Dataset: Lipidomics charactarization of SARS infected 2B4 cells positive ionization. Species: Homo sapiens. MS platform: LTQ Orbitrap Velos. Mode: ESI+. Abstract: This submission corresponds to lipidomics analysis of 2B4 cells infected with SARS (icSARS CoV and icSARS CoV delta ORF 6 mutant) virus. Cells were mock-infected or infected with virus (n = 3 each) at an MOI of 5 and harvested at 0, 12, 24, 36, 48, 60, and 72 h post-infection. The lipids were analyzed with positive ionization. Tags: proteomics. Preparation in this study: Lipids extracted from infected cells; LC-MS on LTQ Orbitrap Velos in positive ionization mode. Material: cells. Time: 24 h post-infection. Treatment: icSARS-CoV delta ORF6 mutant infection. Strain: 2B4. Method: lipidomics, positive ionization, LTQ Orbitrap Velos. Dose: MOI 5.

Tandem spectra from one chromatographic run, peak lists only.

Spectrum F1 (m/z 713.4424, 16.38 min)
313.1942:100
513.3338:74
601.3209:29
455.2433:27
401.1920:26
255.1081:22
201.0322:13
183.0358:8
641.4003:7
529.2731:5

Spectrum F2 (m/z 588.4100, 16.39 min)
485.3450:100
571.3499:51
359.1847:25
291.1873:11
445.2591:8
335.2307:7

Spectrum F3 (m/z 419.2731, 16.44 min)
363.1667:100
402.2309:17
401.2143:16
135.0378:6

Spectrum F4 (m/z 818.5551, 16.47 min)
801.4728:100
633.5892:15
729.1840:12
401.2624:5
601.3375:5
810.0493:5
800.4697:5

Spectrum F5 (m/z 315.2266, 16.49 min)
117.0522:100
209.0476:88
297.1435:56
133.0241:52
165.0582:50
245.1067:49
193.0503:20
187.0723:20
177.0446:17
227.0675:15
255.1808:14
89.0099:13
269.2706:11
121.0091:11
259.0984:10
271.1460:10
253.1011:9
221.0881:6
195.0968:6
185.0278:6
287.2529:6
184.1428:5

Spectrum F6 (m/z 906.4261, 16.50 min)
703.3355:100
795.3605:64
511.2125:34
889.5938:20
906.4363:17
227.0854:9
419.2194:8
255.1421:6

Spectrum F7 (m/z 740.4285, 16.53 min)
723.4280:100
291.1973:77
283.0486:57
335.2136:37
597.2720:37
327.0498:20
247.1514:17
194.9866:13
150.9474:12
238.9938:12
371.0843:11
317.2289:9
235.0970:8
415.1207:7
299.1301:7
209.0429:7
255.0903:6
279.1759:6
289.2127:5
273.1995:5
323.1448:4
379.2256:4

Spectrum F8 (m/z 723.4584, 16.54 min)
572.4245:100
706.4939:62
484.3799:56
296.1605:55
632.4559:48
440.3425:45
340.2170:43
471.3157:40
515.3187:36
427.3206:27
589.3932:25
428.2843:23
660.4535:22
559.3633:22
528.4234:22
310.2076:21
384.2595:20
616.4591:20
239.1102:19
252.1419:19
441.3319:18
575.3599:16

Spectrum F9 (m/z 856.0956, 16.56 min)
482.0732:100
838.9459:38
339.9823:24
500.0574:7
436.0624:5

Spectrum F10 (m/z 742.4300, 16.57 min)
725.4370:100
291.1962:63
285.0546:45
335.2075:32
599.2853:30
724.4091:29
292.2065:16
329.0861:15
152.9678:14
247.1719:14
283.0609:14
241.0285:9
196.9870:8
235.0747:8
317.2251:8
284.0642:8
336.2339:8
598.3132:7
373.1243:7
255.1223:7
299.1596:7
209.0437:6

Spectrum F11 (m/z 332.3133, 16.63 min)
122.0325:100
284.2536:12
314.2507:10
74.0798:5

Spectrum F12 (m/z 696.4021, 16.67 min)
679.4012:100
291.1769:65
553.2355:62
283.0356:55
335.2175:40
150.9730:31
327.0476:18
247.1575:14
238.9889:12
194.9720:10
371.0896:10
235.0794:8
209.0237:8
317.2116:7
255.1094:7
165.0014:6
253.0798:6
279.1175:5
379.2029:5
191.0499:5
678.3019:4
415.1035:4

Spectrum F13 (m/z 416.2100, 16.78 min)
119.0496:100
120.0474:58
296.1098:25
295.1155:20
399.2740:15
398.2881:14
133.0141:9
127.0044:8
278.0972:8
397.3177:6
277.0852:6
91.0392:5
323.2309:5
145.0216:5
131.0076:5
201.1176:4
117.0526:4
159.0916:4
134.0121:4
199.1103:4

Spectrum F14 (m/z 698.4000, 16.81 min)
681.3771:100
291.1954:57
555.2623:52
285.0610:45
335.2137:30
152.9643:26
329.0826:16
247.1617:13
241.0084:9
209.0528:8
373.1328:8
196.9900:8
165.0213:7
235.0847:6
317.2331:6
255.1149:6
292.1904:6
283.0361:6
279.0866:5
554.3199:5
253.0620:5
379.2002:5

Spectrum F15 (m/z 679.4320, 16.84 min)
528.4193:100
662.4310:87
296.1854:62
440.3428:58
471.3299:41
515.3591:41
588.4406:39
661.5472:35
340.2317:34
427.3293:31
384.2650:27
545.3684:24
616.4402:23
239.1168:22
396.3031:20
572.4481:19
252.1512:18
484.3904:17
603.4811:16
283.1793:16
441.3479:15
310.2153:15

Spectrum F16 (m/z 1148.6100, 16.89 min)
1113.6212:100
1131.4899:74
1132.5115:12

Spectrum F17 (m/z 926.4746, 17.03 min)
909.5399:100
891.4608:84
759.4485:33
908.5629:16
741.4783:15
873.5765:11
600.4136:11
609.3817:10
475.2835:9
797.4193:7
625.3323:7
457.2473:6
327.1794:5
623.4040:5
285.1435:4
607.4097:4
879.3872:4

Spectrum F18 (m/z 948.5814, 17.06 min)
913.5888:100
513.3606:27
713.4955:25
313.2113:16
473.2999:15
673.3994:14
931.5591:12
273.1340:6
601.3511:6
801.4667:5

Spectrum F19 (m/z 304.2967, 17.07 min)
212.1778:100
256.2159:87
286.2031:64
122.0367:62
287.1894:19
285.1635:15
91.0628:14
242.2730:8
248.1569:8
212.9978:6
258.2152:6
233.2782:5

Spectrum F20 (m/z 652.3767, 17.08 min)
509.2226:100
635.3679:91
291.1794:55
283.0487:51
150.9497:42
335.2253:39
327.0545:21
209.0386:15
247.1637:11
165.0488:11
239.0050:10
194.9803:8
253.0653:7
371.0710:6
317.2113:6
297.0959:5
235.0650:5
634.5845:5
279.1065:5
183.9984:4

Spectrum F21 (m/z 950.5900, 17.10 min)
915.5626:100
715.4910:16
933.5966:11
514.3747:10
515.3625:9
675.3979:8
714.4974:7
313.1965:7
474.2734:7
513.3495:6
314.2097:6
674.4214:5
473.2571:5
475.2861:5
803.4630:4

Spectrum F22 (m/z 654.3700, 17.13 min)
153.0113:100
151.0143:43
291.2294:33
247.2034:25
121.0637:20
165.0894:20
233.1517:10
152.0177:9
259.1670:9
147.0791:7
292.2327:6
209.1155:5
248.2071:5
197.0369:5
133.0849:4

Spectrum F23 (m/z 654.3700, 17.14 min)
511.2262:100
637.3884:97
291.1969:62
285.0707:46
636.4117:44
335.2508:40
510.2326:37
152.9572:35
150.9482:20
329.0895:19
292.1956:19
209.0578:19
283.0461:18
336.3100:15
509.2601:13
165.0437:13
284.0915:12
247.1646:11
259.1225:10
241.0092:10
597.3762:10
253.0918:9

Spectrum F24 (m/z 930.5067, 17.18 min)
913.4927:100
912.5069:79
586.4211:26
270.2372:24
670.5675:24
804.5977:23
894.5233:23
655.4514:23
819.4632:22
779.2965:22
713.5429:20
807.5644:20
895.5929:19
455.2660:18
877.7583:17
535.3124:15
255.2208:14
513.4376:13
663.2909:13
313.2015:13
874.5628:12
829.4995:11

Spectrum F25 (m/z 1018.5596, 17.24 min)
777.4547:100
833.4725:84
1001.5450:55
549.3304:45
493.2351:42
265.1202:10
793.3132:5
1000.4895:5

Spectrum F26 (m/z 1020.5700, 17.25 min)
779.4499:100
1003.4324:98
835.5146:67
778.5068:48
834.5632:29
494.2897:28
550.3198:25
493.2521:22
551.3810:19
495.3004:16
549.3016:14
985.8427:10
833.5828:9
265.2808:6
777.5895:5
794.5468:5
935.5486:5
957.6271:5

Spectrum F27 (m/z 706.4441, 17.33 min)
689.4350:100
184.0193:26
671.4196:16
688.3760:16
305.2161:11
633.4365:7
620.2221:6
235.0549:5
349.2017:5
690.0840:4
549.2247:4

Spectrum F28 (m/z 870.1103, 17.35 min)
496.0784:100
853.1522:23
339.9570:14
514.0472:7

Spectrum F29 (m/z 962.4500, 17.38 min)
945.4865:100
795.4068:55
927.4695:33
759.4782:24
227.0247:16
511.2278:14
741.4168:10
569.3796:9
641.3119:9
475.2206:9
833.4833:6
419.2740:5
609.3515:5
661.3206:5
325.1181:5
327.1334:5
567.3430:4

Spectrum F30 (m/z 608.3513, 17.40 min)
465.1866:100
591.3477:47
283.0530:29
291.2075:29
150.9850:22
335.2230:13
165.0705:10
209.0680:9
327.0829:7
253.0846:6
239.0297:6
195.0048:6
552.3690:4
590.5937:4

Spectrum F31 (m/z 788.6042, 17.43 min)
603.5498:100
771.5673:60
184.0056:43
173.0733:11
231.1021:9
770.5504:8
289.0053:6
753.4135:5

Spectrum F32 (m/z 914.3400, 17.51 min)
149.0220:100
193.0476:50
235.0945:36
236.0983:27
401.1195:23
150.0249:21
428.1386:20
217.0838:19
194.0516:19
897.3068:17
402.1224:16
811.2466:15
199.0746:15
200.0770:15
360.0799:14
359.0726:12
577.1472:11
429.1406:11
237.0990:9
427.1290:9
905.0742:8
341.6776:7

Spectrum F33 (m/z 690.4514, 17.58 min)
617.3618:100
599.3752:34
673.4418:33
655.4413:27
561.2944:13
672.4656:5

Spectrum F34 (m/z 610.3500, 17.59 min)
153.0114:100
121.0638:39
247.2036:27
151.0144:21
165.0896:20
291.2295:18
147.0792:11
109.0221:7
152.0178:5
149.0948:4
153.0462:4

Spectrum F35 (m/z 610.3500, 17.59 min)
467.1978:100
593.3574:56
285.0653:28
291.2118:27
152.9951:24
335.2360:13
466.2013:10
165.0545:9
209.0654:9
592.4329:7
253.0952:6
329.0986:6
196.9968:6
241.1060:6
355.0692:5
150.9700:4

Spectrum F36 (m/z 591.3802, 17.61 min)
440.3140:100
574.4085:85
427.3069:59
515.3364:59
296.1692:56
485.3623:28
528.3610:24
239.1185:20
383.2859:20
500.3857:18
457.2889:18
573.4090:16
334.2171:15
443.2555:12
484.3515:11
252.1391:11
471.3184:11
339.2119:11
208.0973:10
283.1509:10
396.3179:10
410.3015:9

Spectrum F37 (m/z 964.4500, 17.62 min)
947.4368:100
797.4034:64
929.4438:44
759.4460:18
229.0130:13
513.2588:12
327.1828:10
761.4579:10
609.4005:10
475.2485:10
569.3931:9
643.3695:9
741.4370:9
835.5060:7
663.3401:6
325.2429:6
227.0777:6
796.5367:5
743.5111:5
760.4322:5

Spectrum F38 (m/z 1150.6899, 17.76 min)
1115.6682:100
915.5864:19
715.4577:15
875.5135:13
714.4656:12
514.3480:11
674.3846:9
513.3474:8
675.4134:8
914.5854:8
313.1860:7
713.4540:7
515.3671:6
473.2623:6
874.5091:6
314.1788:6
474.2763:5
1003.5776:5
803.4419:4

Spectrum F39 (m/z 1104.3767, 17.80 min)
149.0221:100
193.0480:77
427.1347:35
235.0943:33
199.0736:30
401.1197:29
359.0732:27
217.0841:27
341.0637:16
383.1092:16
385.0884:13
619.1740:12
261.1113:9
575.1519:9
469.1834:6
533.1062:4
303.1533:4

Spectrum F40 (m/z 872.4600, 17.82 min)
135.0792:100
326.1799:37
136.0826:33
325.1770:32
285.1460:29
286.1496:27
173.0946:15
327.1834:13
570.2878:12
611.3228:12
133.0636:12
571.2896:10
287.1513:8
174.0978:8
610.3182:7
191.1046:6
134.0671:5
107.0484:4

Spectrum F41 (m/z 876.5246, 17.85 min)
713.4796:100
513.3377:87
601.3233:57
401.1906:54
841.5037:44
313.2043:44
859.5256:27
729.3779:14
201.0480:13
529.2424:11
255.0984:5
858.7141:5

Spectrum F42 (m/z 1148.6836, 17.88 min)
1113.6716:100
913.5810:31
713.4650:30
873.5284:25
513.3391:22
673.4081:21
473.2734:14
313.1810:13
801.5218:11
601.4078:8
401.2023:7
1001.5388:7
273.1077:5
1041.6532:5

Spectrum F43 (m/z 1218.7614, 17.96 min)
1201.6428:100
1200.7648:42
1183.6428:41
1102.6470:41
1028.6702:39
1174.8307:36
401.3373:33
729.1931:28
828.5688:26
1113.7179:26
1159.7506:25
937.1624:22
1053.5238:22
928.6133:21
855.4704:18
1129.5435:17
1110.8007:17
1118.6067:16
801.3355:16
428.2361:16
1011.2008:15
588.2943:15

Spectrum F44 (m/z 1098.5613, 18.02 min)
987.5964:100
703.3712:94
569.3712:17
853.5420:11
419.2110:8
947.5020:8
1081.6715:5
813.3981:5
1080.6653:5
609.4624:4

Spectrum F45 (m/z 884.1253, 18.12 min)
510.0992:100
339.9695:13
867.0505:11
528.0836:8

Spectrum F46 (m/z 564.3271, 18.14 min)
421.1690:100
547.3438:38
150.9953:14
291.1992:12
335.2464:10
209.0752:9
195.0410:9
283.0559:8
239.0363:6
165.0375:4

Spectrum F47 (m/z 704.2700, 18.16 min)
149.0222:100
402.1233:52
401.1198:48
199.0738:33
235.0946:29
217.0842:26
150.0255:24
704.2727:15
200.0772:15
236.0979:14
218.0875:12
618.2010:11
384.1124:7
383.1095:6
386.1284:6
470.1855:5
385.1251:5
184.0720:5
434.1639:4

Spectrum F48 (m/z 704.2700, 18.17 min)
618.2123:100
617.2551:18
384.0885:12
470.1748:12
383.0831:11
235.0454:11
532.1315:7
199.0079:7
469.1795:6
236.0392:6
686.3288:5
618.8838:4

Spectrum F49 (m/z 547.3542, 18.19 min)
530.4048:100
471.3313:65
441.3459:52
396.3044:27
383.2541:21
484.3586:18
378.2157:16
399.2351:13
413.2685:12
424.3083:10
529.4337:9
427.2555:7
366.2758:7
339.2351:7
440.4738:6
352.2204:6
456.3391:6
290.1996:5
252.1551:4

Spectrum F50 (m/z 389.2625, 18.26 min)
315.2061:100
129.0654:32
343.2244:11
319.1616:11
315.8439:5

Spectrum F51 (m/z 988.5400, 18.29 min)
971.5361:100
953.4713:23
821.4698:10
970.5737:7
761.4727:7
929.5203:4
667.4110:4

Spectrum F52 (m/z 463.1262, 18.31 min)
389.1758:100
351.2011:38
353.1990:34
417.3415:25
380.7142:21
453.0050:20
206.2453:20
238.8025:19
460.2969:18
375.8509:18
371.2252:18
409.1657:17
265.3240:17
212.7596:16
132.0263:16
351.7437:14

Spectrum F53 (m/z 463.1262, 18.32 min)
389.2410:100
445.2563:67
407.1758:40
431.3643:31
427.2621:27
417.3413:24
454.8206:24
446.2917:22
420.3457:21
435.2958:17
425.3663:11
419.3174:10
444.3779:10
196.9602:10
381.2962:9
393.2692:9
416.3757:9
421.3062:7
375.2128:7
347.2253:6
361.3169:5
363.3536:5

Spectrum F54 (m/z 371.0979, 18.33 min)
315.1564:100
285.0072:68
287.1616:37
91.0567:13
268.9760:6
299.0590:6
266.9967:6
355.0660:5

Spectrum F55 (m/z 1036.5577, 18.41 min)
1001.5394:100
601.3124:14
801.4645:13
873.4968:11
673.3942:10
401.1896:8
473.2591:7
929.5810:5
1019.6437:4

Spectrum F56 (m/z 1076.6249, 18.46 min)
913.5537:100
713.4606:75
513.3365:65
601.3162:58
801.4285:52
1041.6393:52
401.1939:43
313.1775:33
729.4261:17
929.4798:16
1059.6405:12
529.2337:11
841.5782:7
455.3168:6
255.1327:6

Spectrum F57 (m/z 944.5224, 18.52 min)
927.5063:100
833.5312:36
926.3989:28
793.5447:24
549.3047:20
703.4224:14
909.5612:12
888.4003:8
741.4708:7
884.4733:6
419.0448:6
684.7376:6
859.4819:5
857.4776:4
759.2579:4
887.1756:4

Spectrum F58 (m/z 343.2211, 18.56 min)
325.2145:100
315.2103:79
240.2049:69
287.1361:40
307.2085:20
327.0006:19
324.2557:9
297.2218:8
273.3126:8
286.2397:8
269.2338:7
311.2148:7
301.2550:7
326.1987:7
313.0900:6
259.2762:6
233.1900:6
243.1493:5
283.1686:5
231.2110:4
241.1873:4
299.2591:4

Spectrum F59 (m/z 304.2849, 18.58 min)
286.2257:100
256.2425:57
122.0407:51
287.1879:38
258.2141:36
212.2131:31
285.1946:24
257.2243:18
242.2250:10
276.3156:5
268.3320:5
193.1859:5
194.2254:5
233.2081:5
234.1510:4
248.2069:4

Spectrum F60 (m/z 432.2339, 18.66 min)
415.2173:100
416.0122:64
414.2629:36
402.3151:29
320.9628:27
361.2067:23
400.1681:22
270.2459:16
322.9688:15
413.3999:14
401.3323:11
376.2111:10
344.0715:8
331.1874:7
317.2280:7
362.2397:7
319.0487:6
315.2558:6
288.3226:6
386.4608:6
396.2030:5
321.9068:5
